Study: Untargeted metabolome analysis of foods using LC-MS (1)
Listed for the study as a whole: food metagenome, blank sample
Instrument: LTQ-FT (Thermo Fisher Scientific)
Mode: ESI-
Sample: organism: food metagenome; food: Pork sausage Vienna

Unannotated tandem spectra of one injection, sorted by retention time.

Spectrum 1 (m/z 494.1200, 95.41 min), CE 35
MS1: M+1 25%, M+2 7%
456.284 1000; 458.201 662; 457.192 419; 455.173 201; 475.405 56; 476.539 54; 436.305 45

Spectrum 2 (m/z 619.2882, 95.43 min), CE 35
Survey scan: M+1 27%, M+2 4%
303.280 1000; 439.246 516; 315.112 464; 241.131 272; 304.343 190; 440.326 99; 259.234 91

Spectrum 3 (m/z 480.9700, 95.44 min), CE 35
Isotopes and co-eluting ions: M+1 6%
281.056 1000; 331.064 707; 168.970 385; 463.296 299; 436.172 264; 437.340 158; 445.270 133; 219.089 131; 444.166 121; 449.074 101; 466.295 96; 462.380 89; 230.936 83; 417.824 80; 283.326 76; 443.294 61; 332.198 54; 434.485 53; 390.089 42; 409.235 41

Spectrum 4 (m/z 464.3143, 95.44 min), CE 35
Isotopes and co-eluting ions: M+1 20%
403.349 1000; 404.357 760; 421.434 47

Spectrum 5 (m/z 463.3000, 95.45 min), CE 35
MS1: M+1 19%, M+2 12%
403.430 1000; 196.055 234; 402.400 141; 401.345 128; 447.386 101; 445.389 69; 265.277 49

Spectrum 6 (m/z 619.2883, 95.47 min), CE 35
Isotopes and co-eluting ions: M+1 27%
304.293 1000; 303.294 559; 440.268 543; 240.983 494; 315.050 452; 316.086 219; 299.296 204; 439.260 149; 305.371 133; 441.224 123; 241.982 109; 260.204 87; 222.963 59; 333.174 51

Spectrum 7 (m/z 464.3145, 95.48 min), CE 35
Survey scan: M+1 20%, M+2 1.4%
403.351 1000; 404.392 497

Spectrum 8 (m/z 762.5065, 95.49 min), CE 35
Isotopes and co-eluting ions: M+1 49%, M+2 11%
303.327 1000; 279.307 570; 259.163 187; 476.218 117; 500.371 96; 699.966 93; 726.368 59; 725.513 48

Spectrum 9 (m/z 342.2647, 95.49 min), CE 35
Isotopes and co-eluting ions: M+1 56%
312.290 1000; 268.278 124

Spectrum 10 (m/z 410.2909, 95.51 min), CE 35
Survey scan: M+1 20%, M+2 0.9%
281.303 1000; 392.354 633; 366.374 342; 127.941 250; 391.736 54

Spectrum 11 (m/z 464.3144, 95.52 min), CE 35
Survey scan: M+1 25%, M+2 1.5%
403.333 1000; 404.367 362

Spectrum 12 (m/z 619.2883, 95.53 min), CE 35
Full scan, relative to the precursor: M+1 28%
304.277 1000; 440.313 591; 303.268 539; 315.075 509; 240.972 342; 316.125 225; 439.281 211; 299.354 146; 305.250 128; 242.012 81; 260.198 80; 441.364 66; 259.260 62; 222.910 54; 321.294 51; 243.004 42

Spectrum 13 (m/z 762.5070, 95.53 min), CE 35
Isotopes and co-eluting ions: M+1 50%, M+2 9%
279.220 1000; 303.260 805; 259.235 122; 500.459 115; 476.392 109; 464.418 102; 295.358 100; 509.157 68; 716.353 66; 717.734 48; 458.306 44

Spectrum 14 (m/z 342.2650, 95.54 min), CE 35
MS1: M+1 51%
312.301 1000; 280.254 78; 294.326 55

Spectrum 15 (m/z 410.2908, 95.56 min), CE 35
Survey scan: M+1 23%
281.277 1000; 392.295 736; 366.376 332; 128.011 198

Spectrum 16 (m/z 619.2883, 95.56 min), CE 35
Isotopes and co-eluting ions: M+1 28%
304.281 1000; 440.350 589; 303.299 484; 315.070 413; 241.172 260; 316.142 228; 439.281 179; 242.088 117; 260.303 101; 441.422 100; 305.360 92; 299.365 84; 259.270 44

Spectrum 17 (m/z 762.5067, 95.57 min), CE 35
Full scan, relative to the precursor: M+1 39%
279.220 1000; 303.317 995; 476.332 285; 259.280 100; 744.597 98; 458.748 97; 702.586 92; 703.578 83; 726.608 80; 431.974 62; 500.229 52; 302.704 45; 677.120 45

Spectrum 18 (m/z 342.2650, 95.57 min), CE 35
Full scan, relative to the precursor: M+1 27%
312.270 1000; 294.311 80; 280.254 64

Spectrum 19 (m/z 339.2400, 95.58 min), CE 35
321.242 1000; 295.282 103; 323.311 91; 182.991 88; 271.283 64

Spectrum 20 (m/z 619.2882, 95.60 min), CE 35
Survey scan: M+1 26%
303.282 1000; 315.156 418; 439.313 404; 241.051 222; 259.279 87

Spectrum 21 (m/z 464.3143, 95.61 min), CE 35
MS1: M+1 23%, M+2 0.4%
403.364 1000; 404.447 49

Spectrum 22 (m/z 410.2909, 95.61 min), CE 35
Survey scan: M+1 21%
281.275 1000; 392.435 624; 366.452 295; 128.015 229; 391.758 80

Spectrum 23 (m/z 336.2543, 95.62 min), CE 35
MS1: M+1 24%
319.205 1000; 293.178 179; 318.236 167; 292.342 142; 203.963 91; 183.065 86; 238.235 81; 300.014 58; 237.239 56; 233.240 47; 195.001 42; 194.020 42

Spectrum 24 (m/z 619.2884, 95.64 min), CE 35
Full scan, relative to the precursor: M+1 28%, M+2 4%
303.263 1000; 439.358 485; 315.171 376; 241.073 256; 223.053 48

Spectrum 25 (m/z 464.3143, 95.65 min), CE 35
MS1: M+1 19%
403.334 1000; 404.394 50

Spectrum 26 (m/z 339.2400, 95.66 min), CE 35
321.259 1000; 271.222 132; 323.242 129; 295.233 83; 183.051 52; 277.334 42; 128.914 41

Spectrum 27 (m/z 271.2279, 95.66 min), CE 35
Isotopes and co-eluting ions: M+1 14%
253.115 1000; 225.243 592; 227.172 575; 255.299 244; 210.899 241; 235.109 107; 209.160 102; 157.980 56; 182.211 55; 191.134 47; 106.993 40

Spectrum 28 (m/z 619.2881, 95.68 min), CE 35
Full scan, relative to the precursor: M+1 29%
303.275 1000; 439.319 451; 315.036 436; 241.073 227; 259.211 103

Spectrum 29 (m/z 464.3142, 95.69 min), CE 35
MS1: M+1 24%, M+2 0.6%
403.395 1000; 404.328 62

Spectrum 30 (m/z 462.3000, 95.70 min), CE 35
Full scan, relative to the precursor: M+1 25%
196.077 1000; 401.384 877; 447.328 172; 445.377 75

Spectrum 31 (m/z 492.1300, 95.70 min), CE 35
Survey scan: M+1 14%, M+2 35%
456.300 1000; 454.214 502; 455.389 296; 475.393 52

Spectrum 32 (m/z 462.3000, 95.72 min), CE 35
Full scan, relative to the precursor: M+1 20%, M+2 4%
401.335 1000; 195.972 846; 265.302 287; 447.425 208; 445.447 131; 426.327 52

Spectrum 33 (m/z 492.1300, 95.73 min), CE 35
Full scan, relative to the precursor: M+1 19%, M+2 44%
456.238 1000; 454.278 530; 455.351 190

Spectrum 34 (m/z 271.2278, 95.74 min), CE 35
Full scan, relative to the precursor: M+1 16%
253.199 1000; 255.218 338; 211.253 301; 227.104 207; 209.260 150; 256.829 116; 243.192 85; 109.008 62; 256.227 61; 200.920 53; 92.869 53; 203.031 49; 187.046 46; 227.964 41

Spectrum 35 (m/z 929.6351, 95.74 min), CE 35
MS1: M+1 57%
534.417 1000; 464.305 997; 619.354 430; 875.298 389; 633.716 299; 803.537 289; 897.603 277; 368.686 254; 829.230 247; 343.119 240; 849.350 237; 893.367 147; 679.765 140

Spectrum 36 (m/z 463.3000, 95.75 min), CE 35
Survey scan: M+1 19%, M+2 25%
403.398 1000; 195.957 50; 401.349 45

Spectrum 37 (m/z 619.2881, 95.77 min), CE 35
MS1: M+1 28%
303.292 1000; 439.238 594; 315.044 489; 241.079 320; 304.278 210; 259.278 125; 440.331 91; 316.218 45

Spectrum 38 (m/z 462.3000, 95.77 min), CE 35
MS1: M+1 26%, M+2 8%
195.965 1000; 401.298 853; 447.314 246; 265.323 156; 445.340 100; 444.088 77; 140.107 44

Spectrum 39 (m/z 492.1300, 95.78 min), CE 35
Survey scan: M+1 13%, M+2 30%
456.255 1000; 454.176 574; 455.344 172; 473.462 52; 375.308 45; 457.291 41

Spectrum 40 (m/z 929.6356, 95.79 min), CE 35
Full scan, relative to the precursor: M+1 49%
464.562 1000; 518.933 717; 913.123 506; 603.506 463; 841.060 393; 885.086 345; 833.223 337; 886.711 256; 838.040 177; 844.462 145; 538.032 135; 619.213 130; 893.273 96
